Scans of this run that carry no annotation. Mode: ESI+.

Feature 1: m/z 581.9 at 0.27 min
Vs, 70-100% at m/z 563.2.
S, 30-70% at m/z 425.1, 564.3.
M, 10-30% at m/z 426.1, 427.0, 453.1.
W, 0-10% at m/z 324.3, 331.0, 349.2, 440.5, 473.9, 496.9, 517.1, 520.7, 525.4, 536.0, 537.2, 539.2, 550.6, 551.3, 554.9, 558.0, 558.6, 560.6, 562.2, 567.4, 572.9, 573.5.

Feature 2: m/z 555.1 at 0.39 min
Vs, 70-100% at m/z 535.2.
S, 30-70% at m/z 425.1, 536.2, 537.2.
M, 10-30% at m/z 426.1, 538.3.
W, 0-10% at m/z 296.0, 298.0, 427.1, 496.2, 497.2, 503.2, 509.0, 510.0, 515.2, 516.2, 523.2, 524.2, 525.2, 533.1, 534.1, 539.3, 540.4, 541.3, 543.2, 544.3, 544.8, 545.4.

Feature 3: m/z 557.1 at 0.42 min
Vs, 70-100% at m/z 538.1.
S, 30-70% at m/z 539.1.
M, 10-30% at m/z 428.1, 498.1, 512.1, 526.1, 540.2.
W, 0-10% at m/z 298.2, 395.1, 424.1, 427.2, 429.2, 441.2, 466.1, 467.2, 474.7, 484.1, 497.2, 499.2, 511.1, 513.2, 514.1, 520.3, 527.3, 537.2, 546.6, 547.3, 547.9.

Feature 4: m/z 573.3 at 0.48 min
Vs, 70-100% at m/z 554.1.
S, 30-70% at m/z 555.1.
M, 10-30% at m/z 410.2, 528.2, 529.2, 542.2, 556.1.
W, 0-10% at m/z 338.1, 346.0, 389.2, 390.0, 443.2, 457.3, 482.1, 512.2, 526.2, 536.2, 543.0, 544.0.

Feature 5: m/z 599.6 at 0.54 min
Vs, 70-100% at m/z 580.2, 581.2.
M, 10-30% at m/z 436.2, 500.4, 523.1, 539.2, 554.2, 555.2, 582.2.
W, 0-10% at m/z 437.3, 467.2, 469.2, 470.2, 479.4, 483.3, 484.4, 508.2, 509.2, 517.2, 526.1, 530.8, 538.2, 541.3, 553.2, 568.1, 569.2, 570.4, 583.1.

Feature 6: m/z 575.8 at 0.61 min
Vs, 70-100% at m/z 557.1.
M, 10-30% at m/z 531.3, 545.2, 558.2.
W, 0-10% at m/z 292.2, 306.2, 447.1, 565.8.

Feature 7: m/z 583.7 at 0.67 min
Vs, 70-100% at m/z 564.2.
S, 30-70% at m/z 565.3.
M, 10-30% at m/z 426.1, 427.1, 566.3.
W, 0-10% at m/z 296.1, 324.1, 325.2, 326.2, 425.1, 428.1, 453.0, 454.2, 455.2, 507.1, 523.2, 537.0, 538.2, 539.2, 540.1, 553.2.

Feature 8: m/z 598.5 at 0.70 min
Vs, 70-100% at m/z 579.2.
S, 30-70% at m/z 580.2.
M, 10-30% at m/z 567.2.
W, 0-10% at m/z 323.2, 340.2, 341.3, 435.2, 443.3, 451.2, 466.3, 469.1, 482.2, 483.2, 493.2, 499.3, 507.2, 514.0, 530.4, 537.2, 551.2, 553.2, 554.1, 555.2, 568.3, 569.2, 570.2, 581.2, 588.6.

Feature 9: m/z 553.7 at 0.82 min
Vs, 70-100% at m/z 535.2.
S, 30-70% at m/z 425.1, 536.2.
M, 10-30% at m/z 426.1, 534.3.
W, 0-10% at m/z 295.1, 296.0, 523.1, 533.3, 537.2, 541.1, 543.3.

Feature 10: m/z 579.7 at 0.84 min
Vs, 70-100% at m/z 561.2.
S, 30-70% at m/z 425.1.
M, 10-30% at m/z 426.1, 451.1, 562.2.
W, 0-10% at m/z 322.0, 452.2, 560.3.

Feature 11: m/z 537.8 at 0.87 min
Vs, 70-100% at m/z 519.3.
S, 30-70% at m/z 280.1, 520.2.
M, 10-30% at m/z 409.1.
W, 0-10% at m/z 262.0, 281.1, 450.3.

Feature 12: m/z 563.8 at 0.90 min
Vs, 70-100% at m/z 545.3.
M, 10-30% at m/z 280.1, 306.1, 409.2, 546.3.
W, 0-10% at m/z 281.1, 288.0, 307.1, 410.2, 435.2, 476.3, 501.3, 547.3.

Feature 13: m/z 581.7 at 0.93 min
Vs, 70-100% at m/z 563.2.
S, 30-70% at m/z 425.1, 426.1, 562.2.
M, 10-30% at m/z 427.1, 453.2, 564.3.
W, 0-10% at m/z 324.1, 428.0, 451.2, 452.1, 454.2.

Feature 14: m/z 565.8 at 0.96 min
Vs, 70-100% at m/z 547.3.
S, 30-70% at m/z 546.3.
M, 10-30% at m/z 280.1, 308.1, 548.3.
W, 0-10% at m/z 262.1, 281.1, 290.1, 306.1, 307.2, 309.1, 409.2, 410.2, 437.2, 477.3, 478.3, 529.2.

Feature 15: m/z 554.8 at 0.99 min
Vs, 70-100% at m/z 535.2.
S, 30-70% at m/z 425.1, 536.2.
M, 10-30% at m/z 426.1, 537.3.
W, 0-10% at m/z 296.0, 298.0, 427.1.

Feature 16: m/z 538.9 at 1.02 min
Vs, 70-100% at m/z 519.3.
S, 30-70% at m/z 280.1.
M, 10-30% at m/z 520.3.
W, 0-10% at m/z 262.0, 281.1, 409.1, 450.3, 501.2, 521.3.

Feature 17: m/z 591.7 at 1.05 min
Vs, 70-100% at m/z 573.3.
S, 30-70% at m/z 574.3.
M, 10-30% at m/z 306.1, 307.1, 308.1, 435.2, 436.2, 437.2, 572.3.
W, 0-10% at m/z 288.1, 309.1, 438.2, 504.3, 555.2, 561.2.

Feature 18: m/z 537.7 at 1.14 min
Vs, 70-100% at m/z 519.3.
S, 30-70% at m/z 280.1.
M, 10-30% at m/z 409.2, 520.3.
W, 0-10% at m/z 262.1, 281.1, 450.2, 501.3, 518.7.

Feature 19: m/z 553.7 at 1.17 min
Vs, 70-100% at m/z 535.2.
S, 30-70% at m/z 425.1.
M, 10-30% at m/z 536.2.
W, 0-10% at m/z 296.1, 426.2, 533.2, 534.2.

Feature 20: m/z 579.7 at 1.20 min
Vs, 70-100% at m/z 425.1, 561.2.
M, 10-30% at m/z 426.1, 451.1, 562.2.
W, 0-10% at m/z 296.1, 452.1, 560.3.

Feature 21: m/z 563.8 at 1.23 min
Vs, 70-100% at m/z 545.3.
S, 30-70% at m/z 546.3.
M, 10-30% at m/z 280.1, 306.1, 409.1.
W, 0-10% at m/z 262.0, 281.1, 288.2, 307.1, 410.2, 435.2, 476.3.

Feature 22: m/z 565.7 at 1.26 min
Vs, 70-100% at m/z 547.3.
S, 30-70% at m/z 546.3.
M, 10-30% at m/z 280.1, 308.1, 409.2, 548.3.
W, 0-10% at m/z 281.1, 306.1, 307.2, 309.1, 410.2, 437.2, 477.3, 478.3, 529.3.

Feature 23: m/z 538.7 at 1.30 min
Vs, 70-100% at m/z 519.3.
S, 30-70% at m/z 280.1.
M, 10-30% at m/z 520.3.
W, 0-10% at m/z 262.1, 281.1, 409.2, 450.3, 501.3, 521.2.

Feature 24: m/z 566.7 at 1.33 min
Vs, 70-100% at m/z 547.3.
S, 30-70% at m/z 548.3.
M, 10-30% at m/z 280.1, 308.1, 549.3.
W, 0-10% at m/z 281.1, 309.1, 409.1, 410.2, 411.1, 437.1, 478.2.

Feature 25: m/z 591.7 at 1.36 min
Vs, 70-100% at m/z 573.3.
S, 30-70% at m/z 306.1, 572.3, 574.3.
M, 10-30% at m/z 307.1, 308.1, 435.2, 436.2, 437.1.
W, 0-10% at m/z 288.1, 290.2, 309.1, 438.3, 504.3, 529.4, 555.2, 561.3.

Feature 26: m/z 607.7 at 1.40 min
Vs, 70-100% at m/z 589.3.
S, 30-70% at m/z 451.1, 452.1, 453.1, 588.3, 590.3.
M, 10-30% at m/z 454.1, 494.0.
W, 0-10% at m/z 283.0, 322.2, 324.2, 350.2, 427.0, 437.1, 445.1, 447.1, 476.1, 478.1, 493.4, 538.9, 545.4, 547.1, 548.1, 562.0, 563.2, 564.2, 576.3, 577.2.

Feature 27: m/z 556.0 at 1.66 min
Vs, 70-100% at m/z 536.2, 537.2.
S, 30-70% at m/z 426.1, 427.1, 498.1.
M, 10-30% at m/z 298.1, 425.1, 538.3.
W, 0-10% at m/z 280.1, 296.0, 297.0, 428.1, 483.2, 485.3, 486.6, 496.1, 499.1, 510.1, 511.1, 512.0, 512.8, 525.1, 526.2, 527.1, 535.1, 539.2, 540.1, 545.1.

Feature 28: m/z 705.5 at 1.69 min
Vs, 70-100% at m/z 563.5.
S, 30-70% at m/z 564.4.
M, 10-30% at m/z 549.4.
W, 0-10% at m/z 543.2, 550.4, 562.9, 620.8, 686.2, 687.2, 688.2.

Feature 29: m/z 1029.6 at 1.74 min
Vs, 70-100% at m/z 969.2.
S, 30-70% at m/z 867.2, 970.3, 1011.5.
M, 10-30% at m/z 705.2, 849.2, 868.2, 1010.3.
W, 0-10% at m/z 944.8, 983.7, 1012.3.

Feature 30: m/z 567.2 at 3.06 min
Vs, 70-100% at m/z 548.3.
M, 10-30% at m/z 280.1, 281.1, 308.1, 309.1, 549.3.
W, 0-10% at m/z 266.1, 409.2, 410.2, 438.2, 479.3, 530.3, 550.3.

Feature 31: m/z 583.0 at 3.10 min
Vs, 70-100% at m/z 563.3, 564.3.
S, 30-70% at m/z 565.2.
M, 10-30% at m/z 324.2, 425.1, 426.1, 427.2, 453.2, 454.2.
W, 0-10% at m/z 296.2, 298.2, 325.2, 326.1, 403.0, 428.1, 436.1, 455.2, 467.2, 468.3, 507.0, 520.2, 523.2, 537.1, 538.1, 539.1, 552.2, 554.4, 566.2.

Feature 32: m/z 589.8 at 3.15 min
Vs, 70-100% at m/z 571.3.
S, 30-70% at m/z 306.1, 435.2.
M, 10-30% at m/z 572.3.
W, 0-10% at m/z 288.2, 307.1, 436.2, 502.3, 559.3, 570.3.

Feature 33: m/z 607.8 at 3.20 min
Vs, 70-100% at m/z 589.2.
S, 30-70% at m/z 451.1, 452.1, 453.1, 588.3, 590.2.
M, 10-30% at m/z 350.2, 454.2.
W, 0-10% at m/z 322.0, 323.1, 324.0, 325.2, 494.0, 536.5, 545.4, 560.2, 560.9, 564.2, 576.3, 577.2, 591.2.

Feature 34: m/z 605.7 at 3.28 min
Vs, 70-100% at m/z 451.1, 587.2.
S, 30-70% at m/z 588.2.
M, 10-30% at m/z 452.2.
W, 0-10% at m/z 322.2, 350.2, 561.2, 562.2, 574.3, 575.2, 576.2, 586.2, 589.2.

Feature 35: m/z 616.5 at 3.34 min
Vs, 70-100% at m/z 557.2.
S, 30-70% at m/z 558.2.
M, 10-30% at m/z 598.1.
W, 0-10% at m/z 543.2, 544.2, 556.2, 597.1, 599.2.

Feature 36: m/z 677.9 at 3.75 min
Vs, 70-100% at m/z 377.3, 659.3.
S, 30-70% at m/z 395.2, 660.2.
M, 10-30% at m/z 359.2, 378.2.
W, 0-10% at m/z 331.4, 335.3, 360.3, 396.3, 515.2, 535.4, 596.3, 641.4.

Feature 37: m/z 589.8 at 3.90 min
Vs, 70-100% at m/z 435.2, 571.3.
S, 30-70% at m/z 306.1, 572.3.
M, 10-30% at m/z 265.2, 436.2.
W, 0-10% at m/z 251.2, 288.2, 307.1, 321.3, 502.2, 507.5, 508.2, 509.1, 515.4, 523.0, 533.3, 543.1, 553.1, 558.6, 559.4, 570.5, 573.5, 574.5, 575.4, 579.5, 580.5, 581.2.

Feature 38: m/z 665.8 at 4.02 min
Vs, 70-100% at m/z 629.3, 647.4.
S, 30-70% at m/z 347.2, 351.3, 383.2, 419.3, 646.4, 648.4.
M, 10-30% at m/z 348.2, 349.2, 350.2, 352.2, 365.2, 369.2, 630.5.
W, 0-10% at m/z 233.2, 329.3, 333.2, 366.2, 367.3, 368.2, 375.3, 377.3, 384.2, 411.3, 420.3, 642.3, 649.6.

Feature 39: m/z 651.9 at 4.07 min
Vs, 70-100% at m/z 633.3.
S, 30-70% at m/z 351.2, 377.3, 632.4.
M, 10-30% at m/z 349.2, 350.2, 352.2, 369.2, 378.3, 395.3, 634.3.
W, 0-10% at m/z 331.2, 333.2, 334.2, 337.2, 359.3, 367.2, 368.3, 370.3, 396.2, 615.4, 620.4, 621.3, 628.5, 636.2, 637.1, 642.1.

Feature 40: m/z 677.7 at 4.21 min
Vs, 70-100% at m/z 377.3, 659.3.
S, 30-70% at m/z 395.3.
M, 10-30% at m/z 359.3, 378.3, 660.2.
W, 0-10% at m/z 331.2, 335.3, 360.3, 396.3, 535.4, 596.2, 658.1.

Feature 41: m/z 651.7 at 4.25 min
Vs, 70-100% at m/z 633.4.
S, 30-70% at m/z 351.3, 377.3, 632.5.
M, 10-30% at m/z 349.3, 350.3, 369.2, 378.2, 395.2, 634.4.
W, 0-10% at m/z 309.3, 331.3, 332.3, 333.2, 337.2, 352.3, 359.3, 367.2, 368.2, 370.2, 396.3, 615.4, 621.1, 631.9.

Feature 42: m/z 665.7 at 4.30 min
Vs, 70-100% at m/z 629.3, 647.3.
S, 30-70% at m/z 347.2, 351.3, 383.2, 419.3, 646.3, 648.4.
M, 10-30% at m/z 349.3, 350.3, 352.2, 365.2, 369.2, 630.4.
W, 0-10% at m/z 233.1, 329.2, 333.2, 337.4, 348.2, 366.2, 367.2, 368.2, 375.3, 377.3, 384.2, 411.3, 420.3, 649.5.

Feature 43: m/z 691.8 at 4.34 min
Vs, 70-100% at m/z 377.3.
S, 30-70% at m/z 395.2, 549.4, 673.4.
M, 10-30% at m/z 359.3, 378.2, 550.4, 674.4.
W, 0-10% at m/z 263.2, 331.3, 335.4, 360.4, 396.3, 630.2, 655.5, 668.0, 672.3.

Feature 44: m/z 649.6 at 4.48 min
Vs, 70-100% at m/z 349.2, 631.3.
S, 30-70% at m/z 367.2.
M, 10-30% at m/z 331.2, 350.2, 377.2, 632.3.
W, 0-10% at m/z 303.2, 307.3, 332.3, 368.2, 378.3, 395.3, 613.5, 619.1, 620.2, 630.2, 633.4.

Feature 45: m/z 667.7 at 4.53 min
Vs, 70-100% at m/z 648.3.
S, 30-70% at m/z 349.3, 630.3, 631.3, 649.3.
M, 10-30% at m/z 347.2, 348.2, 351.3, 352.3, 367.2, 375.2, 383.3, 384.2, 385.2, 393.3, 411.3, 419.3, 420.3, 632.4, 650.4.
W, 0-10% at m/z 350.3, 353.2, 365.2, 366.2, 369.3, 370.2, 376.2, 386.3.

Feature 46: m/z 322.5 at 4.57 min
Vs, 70-100% at m/z 305.1.
S, 30-70% at m/z 114.9, 304.0.
M, 10-30% at m/z 252.3, 279.1, 280.3, 281.2, 293.2, 294.1, 303.1, 312.5, 313.1, 313.6, 322.3.
W, 0-10% at m/z 96.9, 207.1, 276.3, 277.1, 278.2, 295.0, 296.9, 298.8, 301.9, 306.9, 307.9, 310.3, 314.1, 314.9.

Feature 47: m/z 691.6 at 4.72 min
Vs, 70-100% at m/z 377.3.
S, 30-70% at m/z 395.2, 549.4, 673.3.
M, 10-30% at m/z 359.3, 378.3, 550.4, 674.3.
W, 0-10% at m/z 331.2, 335.4, 360.3, 396.2, 655.3, 672.2.

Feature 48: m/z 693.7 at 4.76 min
Vs, 70-100% at m/z 375.3, 657.4, 674.3, 675.4.
S, 30-70% at m/z 377.3, 378.2, 393.2, 411.3, 419.3, 676.5.
M, 10-30% at m/z 376.3, 379.3, 394.3, 395.3, 396.3, 412.3, 420.3, 656.8, 658.4.
W, 0-10% at m/z 335.4, 357.3, 359.3, 360.3, 365.2, 397.3, 429.3, 551.4, 677.7.

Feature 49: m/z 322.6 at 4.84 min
Vs, 70-100% at m/z 114.9, 305.2.
S, 30-70% at m/z 304.1.
M, 10-30% at m/z 279.0, 280.2, 281.3, 293.1, 294.2, 303.1, 312.5, 314.2.
W, 0-10% at m/z 96.9, 196.1, 207.0, 250.2, 251.1, 252.3, 276.3, 277.3, 278.1, 295.1, 295.9, 300.0, 306.2, 309.6, 310.6, 313.1, 313.6.

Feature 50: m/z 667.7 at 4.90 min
Vs, 70-100% at m/z 648.3.
S, 30-70% at m/z 349.3, 385.2, 419.3, 630.3, 631.3, 649.3.
M, 10-30% at m/z 347.2, 348.2, 350.3, 351.2, 352.3, 367.2, 375.2, 383.2, 384.2, 393.3, 411.3, 420.3, 632.4, 650.4.
W, 0-10% at m/z 353.2, 365.2, 366.3, 369.3, 370.3, 376.2, 386.2.

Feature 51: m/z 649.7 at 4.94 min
Vs, 70-100% at m/z 349.2, 631.2.
S, 30-70% at m/z 367.2, 632.1.
M, 10-30% at m/z 331.2, 350.2, 377.2.
W, 0-10% at m/z 303.2, 307.4, 332.3, 368.2, 378.3, 395.2, 613.4, 630.1.

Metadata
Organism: Serratia liquefaciens
Acquired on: LTQ FT
Study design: A survey of about 40 microbial strains from around the world, each sampled directly from the culture by real-time flow-probe mass spectrometry. The runs differ mainly by species and strain, with no treatment design.
Sample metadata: method: flow-probe liquid microjunction sampling, LTQ FT, MS1; material: microbial culture
Study: 40 Microbial Strains Worldwide Real-Time Metabolomics Using Flow-Probe Raw Thermo Files
Accession: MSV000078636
